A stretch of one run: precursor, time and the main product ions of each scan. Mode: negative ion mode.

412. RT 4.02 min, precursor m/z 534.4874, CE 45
Tall [30-100%]	74.0872,76.8766,272.3058,402.4553,474.7122

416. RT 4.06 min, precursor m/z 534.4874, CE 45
Tall [30-100%]	55.0039,138.0586,286.3367,292.3251,426.7367

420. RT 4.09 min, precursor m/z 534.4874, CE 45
Tall [30-100%]	91.4457
Medium [10-30%]	57.5667,87.7098,118.5079,124.7308,142.0492,176.2855,197.2901,230.1131,295.0843

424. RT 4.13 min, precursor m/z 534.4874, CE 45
Tall [30-100%]	91.4469
Medium [10-30%]	53.5245,53.7918,54.0392,57.4451,63.4724,88.6622,208.5691,214.5780,308.0901,333.5815

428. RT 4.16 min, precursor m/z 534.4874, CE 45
Tall [30-100%]	81.9572,127.0065,127.8960,379.9791,431.5269,466.1723

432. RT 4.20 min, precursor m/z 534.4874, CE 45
Tall [30-100%]	91.4494,131.4937,176.6859,231.3788,263.2433
Medium [10-30%]	52.8152,85.2043,114.4545,136.7099

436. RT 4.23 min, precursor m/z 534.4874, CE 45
Tall [30-100%]	136.1383,148.0899,190.7882,314.9110,456.1910

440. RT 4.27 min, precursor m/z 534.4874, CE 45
Tall [30-100%]	139.0471,157.0234,265.0341,463.6792

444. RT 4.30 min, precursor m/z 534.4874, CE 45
Tall [30-100%]	54.0440,67.9169,109.0867,160.1776,328.2787,381.2602

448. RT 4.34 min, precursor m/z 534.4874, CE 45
Tall [30-100%]	79.8822,239.8821,332.2076,347.3173,503.1959

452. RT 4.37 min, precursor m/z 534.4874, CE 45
Tall [30-100%]	71.0377,77.9482,78.0747,149.9173,375.1584

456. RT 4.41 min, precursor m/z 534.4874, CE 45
Tall [30-100%]	91.4469
Medium [10-30%]	66.2175,70.7551,74.4254,90.2360,114.6208,126.9032,133.7780,139.7068,168.5961,292.8289

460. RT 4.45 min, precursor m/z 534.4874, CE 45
Tall [30-100%]	166.1593,184.9182,240.0128,277.1694,475.6725

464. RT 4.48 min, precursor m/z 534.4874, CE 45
Tall [30-100%]	91.4470,429.1028
Medium [10-30%]	50.1985,162.5204,178.6128

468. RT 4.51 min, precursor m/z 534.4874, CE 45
Tall [30-100%]	51.0118,63.7683,91.4447,91.4506,108.7610,110.4333,184.0704,457.7380

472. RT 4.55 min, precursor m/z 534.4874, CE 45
Tall [30-100%]	91.4470
Medium [10-30%]	65.3716,109.3692,180.3124,373.9060

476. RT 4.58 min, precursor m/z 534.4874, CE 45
Tall [30-100%]	111.1316,212.0188,223.7477,252.8740,328.3384,358.1693

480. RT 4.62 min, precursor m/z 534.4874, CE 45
Tall [30-100%]	91.4472
Medium [10-30%]	55.8365,59.7914,79.1733,84.0051,93.6492,119.2206,180.3339,218.6985,297.5076,328.4803,412.2032,460.3888

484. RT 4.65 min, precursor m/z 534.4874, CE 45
Tall [30-100%]	91.4468
Medium [10-30%]	55.8851,59.1527,70.3241,79.5542,92.2320,209.4796,256.1546,268.7184,291.4988

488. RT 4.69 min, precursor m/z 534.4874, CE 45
Tall [30-100%]	59.0995,89.7439,91.4452,91.4509,94.3704,105.9762,107.4623,111.5457,115.6850,196.3605,231.0119,240.4813,253.8218

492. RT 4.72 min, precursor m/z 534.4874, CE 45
Tall [30-100%]	87.9750,101.9397,142.9786,156.0832,189.1732,377.9794,395.8104,397.4328,477.0212

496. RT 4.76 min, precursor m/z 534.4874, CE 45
Tall [30-100%]	126.9636,146.1033,268.2156,365.2532,381.1532,424.9685

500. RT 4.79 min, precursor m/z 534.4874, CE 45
Tall [30-100%]	61.9867,128.9828,411.3900,490.4548

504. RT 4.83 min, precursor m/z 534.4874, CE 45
Tall [30-100%]	91.4466
Medium [10-30%]	132.5815,164.8958,173.5430,372.4957,453.6227

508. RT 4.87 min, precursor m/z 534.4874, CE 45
Tall [30-100%]	61.0091,93.8561,128.0094,164.8952,213.7572,275.6931

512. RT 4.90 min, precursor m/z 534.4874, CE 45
Tall [30-100%]	68.9943,74.8960,79.9556,80.1148,85.8761,97.9453,164.8950,222.0755,243.7266,338.2364,365.0640,378.9294

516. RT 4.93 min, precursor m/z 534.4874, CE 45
Tall [30-100%]	91.4450,91.4507,164.8951,369.8308
Medium [10-30%]	53.5276,67.0901,80.8360

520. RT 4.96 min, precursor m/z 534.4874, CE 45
Tall [30-100%]	91.4481
Medium [10-30%]	50.5233,53.0846,55.8277,62.4605,69.8874,86.3643,91.1667,96.2269,193.0674,313.3970

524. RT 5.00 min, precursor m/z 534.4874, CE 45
Tall [30-100%]	59.5414,59.6019,71.4685,81.6068,82.1348,91.4445,91.4503,115.5069,130.6274,134.6980,260.8894,334.8291,405.1031

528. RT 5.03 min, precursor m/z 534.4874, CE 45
Tall [30-100%]	69.1306,76.7830,86.4557,91.4436,91.4495,221.6880,311.9768,378.9829
Medium [10-30%]	62.7070

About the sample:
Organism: Homo sapiens
Acquired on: Thermo LTQ XL
Sample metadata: material: lung tissue; chromatography: Reversed phase; ACQUITY UPLC BEH C18 (50 x 2.1mm,1.7um)
Project: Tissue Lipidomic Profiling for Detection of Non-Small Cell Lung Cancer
